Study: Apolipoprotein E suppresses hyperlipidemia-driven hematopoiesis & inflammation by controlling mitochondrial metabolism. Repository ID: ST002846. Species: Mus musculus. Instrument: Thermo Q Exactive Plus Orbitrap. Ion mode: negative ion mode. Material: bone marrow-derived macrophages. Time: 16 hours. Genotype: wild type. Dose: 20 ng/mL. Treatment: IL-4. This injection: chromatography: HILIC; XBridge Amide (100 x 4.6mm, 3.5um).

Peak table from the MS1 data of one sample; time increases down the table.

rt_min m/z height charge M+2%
11.62 216.0188 5.5e4 - -
11.62 66.0179 5.5e4 - -
11.65 181.0719 1.2e5 - -
11.65 141.0449 7.5e4 - -
11.65 119.0254 7.3e4 - -
11.65 151.0615 6.1e4 - -
11.65 328.0587 5.9e4 - -
11.65 158.9949 5.6e4 - -
11.65 242.0345 5.5e4 - -
11.65 110.9854 5.0e4 - -
11.68 154.0625 7.8e5 1 -
11.68 269.0756 5.7e5 1 -
11.68 124.0076 5.1e5 - -
11.68 145.0618 2.9e5 - -
11.68 168.0669 2.7e5 - -
11.68 351.0790 2.1e5 - -
11.68 299.0066 1.9e5 - -
11.68 280.0207 1.3e5 - -
11.68 403.1343 1.2e5 - -
11.68 433.0824 1.2e5 - -
11.68 381.0100 1.2e5 - -
11.68 510.0626 7.1e4 - -
11.68 239.1039 5.6e4 - -
11.70 346.0565 4.8e5 1 -
11.70 141.1931 3.9e5 - -
11.70 258.0386 3.9e5 - -
11.70 428.0597 1.7e5 - -
11.70 158.9109 1.6e5 - -
11.70 118.9988 7.7e4 - -
11.70 143.0364 6.6e4 - -
11.70 114.9204 6.3e4 - -
11.73 140.9734 4.2e5 - -
11.73 141.3667 1.2e5 - -
11.73 119.1702 7.3e4 - -
11.73 141.0513 6.7e4 - -
11.73 155.2026 6.4e4 - -
11.73 89.1121 6.1e4 - -
11.73 118.8993 5.9e4 - -
11.76 304.1155 3.4e5 1 -
11.76 141.0414 1.0e5 - -
11.76 321.0687 8.0e4 - -
11.76 119.0390 7.4e4 - -
11.79 217.0832 7.6e5 1 -
11.79 239.0652 2.9e5 - -
11.79 326.0978 1.1e5 - -
11.79 152.0027 7.2e4 - -
11.79 138.9876 7.0e4 - -
11.79 348.1340 5.3e4 - -
11.81 149.0092 2.9e5 - -
11.81 277.0964 2.2e5 - -
11.81 114.9365 1.3e5 - -
11.81 252.9944 1.2e5 - -
11.81 82.0035 9.9e4 - -
11.81 127.0514 9.3e4 - -
11.81 149.9948 5.3e4 - -
11.84 99.0063 3.1e5 - -
11.84 140.9968 2.6e5 - -
11.84 104.0354 1.2e5 - -
11.84 236.0778 8.8e4 - -
11.87 140.9707 3.5e5 - -
11.87 219.5628 1.6e5 2 -
11.87 274.9763 1.2e5 - -
11.87 531.1263 7.4e4 - -
11.87 471.1219 6.4e4 - -
11.87 580.0485 4.9e4 - -
11.90 83.0255 6.3e5 - -
11.90 203.0676 5.7e5 - -
11.90 140.9549 5.0e5 - -
11.90 170.9915 4.6e5 - -
11.90 253.0096 4.2e5 - -
11.90 389.1186 3.4e5 1 -
11.90 225.0493 1.6e5 - -
11.90 114.9365 1.5e5 - -
11.90 558.0668 1.5e5 - -
11.90 335.0130 1.2e5 - -
11.90 125.9003 1.1e5 - -
11.90 279.0934 8.7e4 - -
11.90 185.0572 7.6e4 - -
11.90 356.9950 7.5e4 - -
11.90 356.9805 7.0e4 - -
11.90 365.0742 6.8e4 - -
11.90 239.1152 6.1e4 - -
11.90 312.9920 4.8e4 - -
11.93 175.0363 1.3e5 - -
11.93 374.0770 1.3e5 - -
11.93 135.0304 1.0e5 - -
11.93 119.0309 8.3e4 - -
11.93 343.0919 8.3e4 - -
11.93 310.9950 8.0e4 - -
11.93 128.0102 7.8e4 - -
11.93 396.0593 5.2e4 - -
11.98 294.0835 1.5e5 - -
11.98 233.0783 6.6e4 - -
12.01 140.9530 3.5e5 - -
12.01 171.0413 3.4e5 - -
12.01 429.0592 2.8e5 - -
12.01 189.0520 2.0e5 - -
12.01 119.9471 1.9e5 - -
12.01 361.0555 1.6e5 - -
12.01 211.0338 1.4e5 - -
12.01 168.9910 1.1e5 - -
12.01 170.0466 9.3e4 - -
12.01 195.0514 8.0e4 - -
12.01 121.9440 8.0e4 - -
12.01 146.9658 6.9e4 - -
12.01 397.0321 6.9e4 - -
12.01 451.0408 6.3e4 - -
12.01 316.1158 5.8e4 - -
12.01 146.9830 5.6e4 - -
12.04 94.9252 1.9e5 - -
12.04 127.0150 6.8e4 - -
12.04 170.9789 5.4e4 - -
12.04 399.0293 5.3e4 - -
12.07 61.9883 8.2e5 - -
12.07 69.0095 6.0e5 - -
12.07 85.0048 9.0e4 - -
12.07 363.0525 6.0e4 - -
12.07 134.9758 6.0e4 - -
12.09 293.0289 8.5e5 1 39
12.09 119.0394 8.2e4 - -
12.12 227.0596 7.8e4 - -
12.15 175.0015 9.1e5 1 -
12.15 418.0935 3.0e5 1 -
12.15 398.1054 1.2e5 - -
12.15 440.0757 9.7e4 - -
12.15 758.0973 9.4e4 - -
12.15 826.1135 9.1e4 - -
12.15 277.0331 7.4e4 - -
12.15 273.0568 7.2e4 - -
12.15 760.0848 6.9e4 - -
12.15 158.9948 5.7e4 - -
12.18 744.1098 5.4e5 1 7
12.18 232.9249 4.7e5 - -
12.18 279.0045 4.6e5 - -
12.18 540.0542 4.5e5 1 -
12.18 118.0512 3.9e5 - -
12.18 405.0327 2.9e5 - -
12.18 275.0361 2.1e5 - -
12.18 257.0158 1.8e5 - -
12.18 371.1055 1.5e5 - -
12.18 306.0770 1.5e5 - -
12.18 319.0085 1.5e5 - -
12.18 174.0040 1.4e5 - -
12.18 662.6061 1.3e5 - -
12.18 186.0774 1.0e5 - -
12.18 281.0015 9.3e4 - -
12.18 119.0308 8.6e4 - -
12.18 73.5701 8.6e4 - -
12.18 292.9462 8.4e4 - -
12.18 306.0501 8.3e4 - -
12.18 698.0832 7.7e4 - -
12.18 233.9245 7.1e4 - -
12.18 176.9495 6.8e4 - -
12.18 166.9840 4.9e4 - -
12.18 189.0408 4.7e4 - -
12.21 302.5340 1.2e6 2 -
12.21 156.9977 1.0e6 - -
12.21 628.0601 6.9e5 1 -
12.21 174.9541 4.9e5 - -
12.21 96.9762 4.6e5 - -
12.21 116.9287 4.2e5 - -
12.21 173.9578 2.7e5 1 21
12.21 198.9905 2.0e5 - -
12.21 645.0830 1.8e5 2 -
12.21 371.5519 1.8e5 - -
12.21 256.9614 1.5e5 - -
12.21 345.0110 1.2e5 - -
12.21 197.9941 1.2e5 - -
12.21 389.5169 8.9e4 - -
12.21 233.9787 8.4e4 - -
12.21 644.0355 7.3e4 - -
12.21 121.0411 6.2e4 - -
12.21 373.1024 5.8e4 - -
12.21 67.3445 5.4e4 - -
12.21 280.1042 5.1e4 - -
12.21 310.9570 4.9e4 - -
12.24 427.0147 8.3e4 - -
12.24 234.9216 7.0e4 - -
12.26 140.9711 2.5e5 - -
12.26 710.0646 1.2e5 - -
12.26 140.9963 1.1e5 - -
12.26 174.0080 7.9e4 - -
12.26 260.0890 6.3e4 - -
12.26 342.0790 5.6e4 - -
12.26 229.0830 5.5e4 - -
12.26 147.0122 4.7e4 - -
12.29 277.0075 6.7e5 - -
12.29 269.0893 8.4e4 - -
12.29 344.0067 8.3e4 - -
12.29 300.0681 8.1e4 - -
12.29 310.9025 8.0e4 - -
12.29 155.0074 6.3e4 - -
12.29 259.0412 6.2e4 - -
12.32 190.9706 1.7e5 - -
12.32 114.9365 1.6e5 - -
12.35 293.0289 8.2e5 - -
12.35 295.0259 2.8e5 1 12
12.35 158.9113 9.7e4 - -
12.35 347.0408 8.2e4 - -
12.35 371.0066 6.4e4 - -
